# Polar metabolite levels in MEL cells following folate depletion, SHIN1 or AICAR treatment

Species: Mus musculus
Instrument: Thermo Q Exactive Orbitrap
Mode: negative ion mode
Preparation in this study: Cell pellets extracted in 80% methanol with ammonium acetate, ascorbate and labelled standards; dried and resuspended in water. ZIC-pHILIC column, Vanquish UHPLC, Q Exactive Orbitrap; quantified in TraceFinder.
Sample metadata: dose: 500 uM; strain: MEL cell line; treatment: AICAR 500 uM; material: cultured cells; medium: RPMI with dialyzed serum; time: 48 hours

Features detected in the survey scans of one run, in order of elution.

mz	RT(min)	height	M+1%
218.030	8.12	8.3e5	-
254.697	8.12	6.5e5	33
353.053	8.12	4.6e5	-
285.072	8.12	4.2e5	-
250.986	8.12	4.0e5	-
88.988	8.12	3.6e5	-
158.009	8.12	3.5e5	-
289.037	8.12	3.4e5	-
362.053	8.12	3.3e5	-
388.981	8.12	3.3e5	-
162.041	8.12	3.2e5	-
354.015	8.12	2.6e5	-
174.988	8.12	2.4e5	-
231.014	8.12	2.1e5	-
102.019	8.12	2.1e5	-
172.987	8.12	1.9e5	-
433.042	8.12	1.8e5	-
179.019	8.12	1.8e5	-
104.035	8.12	1.8e5	-
308.079	8.12	1.6e5	-
149.009	8.12	1.5e5	-
349.022	8.12	1.4e5	-
146.046	8.12	1.2e5	-
73.029	8.12	1.0e5	-
332.042	8.12	9.2e4	-
164.980	8.16	1.1e6	-
344.030	8.16	8.7e5	-
399.937	8.16	7.8e5	-
259.093	8.16	7.2e5	-
351.037	8.16	6.2e5	-
160.025	8.16	6.2e5	-
111.020	8.16	5.0e5	-
346.058	8.16	4.1e5	-
146.017	8.16	3.6e5	-
428.979	8.16	3.1e5	-
322.046	8.16	3.0e5	-
278.087	8.16	2.6e5	-
238.007	8.16	2.6e5	-
115.999	8.16	2.5e5	-
366.048	8.16	2.4e5	-
132.030	8.16	2.4e5	-
360.057	8.16	2.3e5	-
333.027	8.16	2.3e5	-
194.991	8.16	2.2e5	-
378.997	8.16	2.0e5	-
365.053	8.16	1.5e5	-
335.026	8.16	1.5e5	-
507.008	8.16	1.2e5	19
334.046	8.20	7.4e5	-
345.074	8.20	7.3e5	-
101.024	8.20	5.4e5	-
321.027	8.20	4.2e5	-
118.998	8.20	3.7e5	-
173.070	8.20	3.4e5	-
188.020	8.20	2.9e5	-
343.051	8.20	1.8e5	-
573.954	8.20	1.8e5	-
233.011	8.20	1.4e5	-
126.019	8.20	1.4e5	-
166.054	8.24	1.0e6	-
331.028	8.24	8.9e5	-
171.041	8.24	6.9e5	-
161.026	8.24	3.3e5	-
494.095	8.24	3.0e5	-
357.030	8.24	1.9e5	-
299.061	8.35	8.6e5	-
346.117	8.35	8.0e5	-
135.412	8.43	9.0e5	-
130.999	8.47	1.0e6	-
217.035	8.54	9.3e5	-
158.993	8.58	1.0e6	-
195.810	8.58	8.1e5	-
187.024	8.58	7.9e5	-
303.033	8.58	7.1e5	-
127.003	8.62	7.9e5	-
214.012	8.62	6.9e5	-
92.928	8.62	6.5e5	-
222.991	8.62	6.2e5	-
199.805	8.62	5.8e5	-
305.015	8.62	5.7e5	-
130.014	8.62	3.9e5	-
386.049	8.62	3.8e5	-
94.925	8.62	3.8e5	-
83.014	8.62	2.9e5	-
289.020	8.62	2.6e5	-
196.985	8.65	1.0e6	-
145.025	8.65	8.6e5	-
232.046	8.65	8.3e5	-
217.083	8.65	3.4e5	-
112.988	8.65	3.0e5	-
367.014	8.65	2.2e5	-
217.029	8.69	1.0e6	-
145.062	8.69	1.0e6	-
379.032	8.69	1.0e6	-
345.027	8.69	8.6e5	-
305.032	8.69	7.9e5	-
371.046	8.69	6.7e5	-
206.030	8.69	6.5e5	-
390.036	8.69	5.4e5	-
378.036	8.69	4.3e5	-
361.021	8.69	3.6e5	-
116.035	8.69	2.3e5	-
112.999	8.69	2.3e5	-
134.046	8.73	9.9e5	-
285.025	8.73	8.4e5	-
307.030	8.73	7.5e5	-
322.046	8.73	6.9e5	-
247.045	8.73	4.5e5	-
321.027	8.73	3.6e5	-
290.087	8.73	3.0e5	-
352.052	8.73	3.0e5	-
304.036	8.73	2.2e5	-
379.068	8.73	1.3e5	-
143.010	8.77	4.6e5	-
325.040	8.77	4.1e5	-
239.003	8.77	3.9e5	-
350.054	8.77	3.4e5	-
74.025	8.77	2.1e5	-
401.064	8.77	1.8e5	-
179.019	8.81	5.4e5	-
88.988	8.81	2.4e5	-
393.078	8.81	2.1e5	-
231.051	8.81	1.8e5	-
157.011	8.81	1.7e5	-
110.024	8.81	1.4e5	-
264.072	8.81	1.3e5	-
430.140	8.81	1.3e5	-
317.098	8.81	1.2e5	-
220.046	8.81	1.2e5	-
188.056	8.81	1.1e5	-
306.051	8.81	9.4e4	-
153.030	8.81	8.5e4	-
123.061	8.84	9.4e5	-
174.040	8.84	8.8e5	-
279.036	8.84	4.3e5	-
166.054	8.84	4.1e5	-
297.046	8.84	3.5e5	-
323.062	8.84	3.3e5	-
274.056	8.84	3.2e5	-
486.109	8.84	3.0e5	-
261.061	8.84	2.9e5	-
331.071	8.84	2.9e5	-
341.036	8.84	2.2e5	-
411.096	8.84	2.0e5	-
96.977	8.84	1.9e5	-
363.067	8.84	1.9e5	-
318.064	8.84	1.8e5	-
202.049	8.84	1.6e5	-
130.087	8.84	1.4e5	-
389.064	8.84	1.4e5	-
304.048	8.84	1.2e5	-
163.013	8.84	1.1e5	-
100.040	8.84	9.7e4	-
276.072	8.84	8.6e4	-
392.132	8.88	8.9e5	13
458.154	8.88	8.8e5	22
317.032	8.88	8.5e5	-
163.073	8.88	6.2e5	-
337.088	8.88	3.0e5	-
260.041	8.88	3.0e5	-
242.030	8.88	2.3e5	-
123.020	8.88	2.3e5	-
229.035	8.88	2.2e5	-
565.202	8.88	2.0e5	-
607.175	8.88	2.0e5	-
255.232	8.88	1.9e5	-
234.061	8.88	1.6e5	-
156.030	8.88	1.4e5	-
170.009	8.88	1.4e5	-
138.019	8.88	1.4e5	-
418.111	8.88	1.3e5	-
315.093	8.88	1.3e5	-
281.248	8.88	1.3e5	-
146.046	8.88	1.2e5	-
263.021	8.88	1.1e5	-
182.009	8.88	1.0e5	-
439.148	8.92	1.0e6	22
249.042	8.92	7.9e5	-
218.030	8.92	6.0e5	-
316.116	8.92	5.7e5	-
78.959	8.92	5.6e5	-
125.001	8.92	5.4e5	-
513.197	8.92	5.0e5	26
294.082	8.92	4.5e5	-
230.019	8.92	3.8e5	-
374.089	8.92	3.4e5	-
171.014	8.92	2.9e5	-
167.011	8.92	2.9e5	-
360.106	8.92	2.9e5	-
367.099	8.92	2.7e5	-
316.036	8.92	2.6e5	-
318.115	8.92	2.5e5	-
271.066	8.92	2.4e5	-
248.046	8.92	2.3e5	-
219.070	8.92	2.0e5	-
124.988	8.92	2.0e5	-
125.024	8.92	1.8e5	-
285.045	8.92	1.5e5	-
213.016	8.92	1.5e5	-
644.258	8.92	1.4e5	-
